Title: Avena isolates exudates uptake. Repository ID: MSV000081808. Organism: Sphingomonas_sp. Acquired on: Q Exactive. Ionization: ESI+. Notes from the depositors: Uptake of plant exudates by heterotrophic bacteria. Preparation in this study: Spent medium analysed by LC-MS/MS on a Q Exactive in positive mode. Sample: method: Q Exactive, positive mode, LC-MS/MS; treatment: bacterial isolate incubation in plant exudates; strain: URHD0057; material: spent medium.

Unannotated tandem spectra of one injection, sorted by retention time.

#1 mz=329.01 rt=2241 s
55.9431:4 98.9850:100 163.0495:5 174.9929:32 176.9921:14 224.9807:4 252.9979:8 302.9167:5

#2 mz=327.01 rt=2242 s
98.9851:100 174.9933:43 251.0010:8

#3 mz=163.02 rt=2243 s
50.9857:5 62.0338:5 80.0162:5 105.0344:40 163.0189:100

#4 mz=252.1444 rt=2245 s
59.0502:5 70.0026:4 98.9849:54 104.1079:48 135.0370:4 147.1395:4 252.1442:100

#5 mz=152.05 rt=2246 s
58.0661:14 59.0740:21 93.0710:2 95.0861:2 152.0478:100

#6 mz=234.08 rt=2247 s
51.9547:5 112.0740:9 121.9561:6 128.9542:27 144.9937:65 164.8222:7 175.1123:6 179.1534:6 198.9229:6 234.0774:100

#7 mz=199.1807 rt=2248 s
69.0708:23 74.0975:100 95.0611:5 100.0765:28 111.1174:40 154.1345:5 199.1817:69

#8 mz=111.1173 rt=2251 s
55.0554:36 65.0868:6 69.0709:100 83.0616:9

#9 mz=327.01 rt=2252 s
70.0293:4 98.9850:100 128.9544:5 174.9929:47 217.0492:4 251.0008:24

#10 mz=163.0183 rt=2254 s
105.0344:51 135.0812:7 139.0186:12 161.1084:8 163.0189:100

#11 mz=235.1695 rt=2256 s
54.8957:2 57.0709:4 120.8841:3 128.9541:13 144.9942:4 179.1069:7 235.1698:100

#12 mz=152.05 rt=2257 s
58.0663:15 58.9930:1 59.0742:17 107.0865:2 152.0479:100

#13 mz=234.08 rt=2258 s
79.0611:6 112.0743:15 128.9541:28 144.9937:62 220.1976:7 234.0772:100

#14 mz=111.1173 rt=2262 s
55.0554:22 69.0709:100 83.0614:6

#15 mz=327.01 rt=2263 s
98.9851:100 174.9932:51 251.0002:15 278.8338:4

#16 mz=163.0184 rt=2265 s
62.9352:5 105.0345:25 139.0192:9 163.0187:100

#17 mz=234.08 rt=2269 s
59.0053:6 88.0225:8 111.8912:6 112.0740:12 128.9541:34 144.9936:90 154.8649:6 162.8498:7 234.0775:100

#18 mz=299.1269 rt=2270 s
57.0711:5 110.9431:4 130.9393:36 149.1680:6 153.0136:5 187.0016:100 243.0645:19 260.1277:4

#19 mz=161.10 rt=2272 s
50.4972:5 55.5938:5 62.5054:6 85.6479:8 100.6126:7 106.5711:6 119.0201:8 133.0654:10 161.0969:100

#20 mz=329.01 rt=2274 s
98.9849:100 115.9150:4 158.9799:4 174.9927:33 176.9904:18 212.8285:6 258.1239:4 296.2834:5

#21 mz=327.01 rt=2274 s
98.9850:100 109.0477:5 115.9199:4 174.9924:46 251.0009:22

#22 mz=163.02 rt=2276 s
58.0594:6 105.0343:44 121.0080:9 163.0190:100

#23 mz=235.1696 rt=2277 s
128.9542:20 144.9931:4 179.1076:7 201.0417:3 223.7602:4 235.1702:100

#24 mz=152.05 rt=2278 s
50.0198:1 58.0662:15 59.0741:20 107.0861:2 111.0440:2 152.0479:100

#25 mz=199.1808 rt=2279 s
69.0710:30 71.0499:4 74.0975:100 75.1009:4 100.0767:33 111.1176:41 154.1349:7 199.1814:66

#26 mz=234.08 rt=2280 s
79.9173:7 88.0222:9 91.0231:7 112.0745:27 128.9542:41 144.9935:100 212.8300:9 234.0766:90

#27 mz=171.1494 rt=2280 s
72.0455:24 83.0866:7 89.0719:54 171.1499:100

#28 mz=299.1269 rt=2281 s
57.0710:5 130.9391:41 153.0143:10 187.0018:100 243.0637:15 258.1139:4

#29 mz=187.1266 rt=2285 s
83.0864:13 88.0225:100 130.9396:5 187.1271:92

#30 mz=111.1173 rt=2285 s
55.0554:30 69.0710:100 83.0498:5 83.0613:6
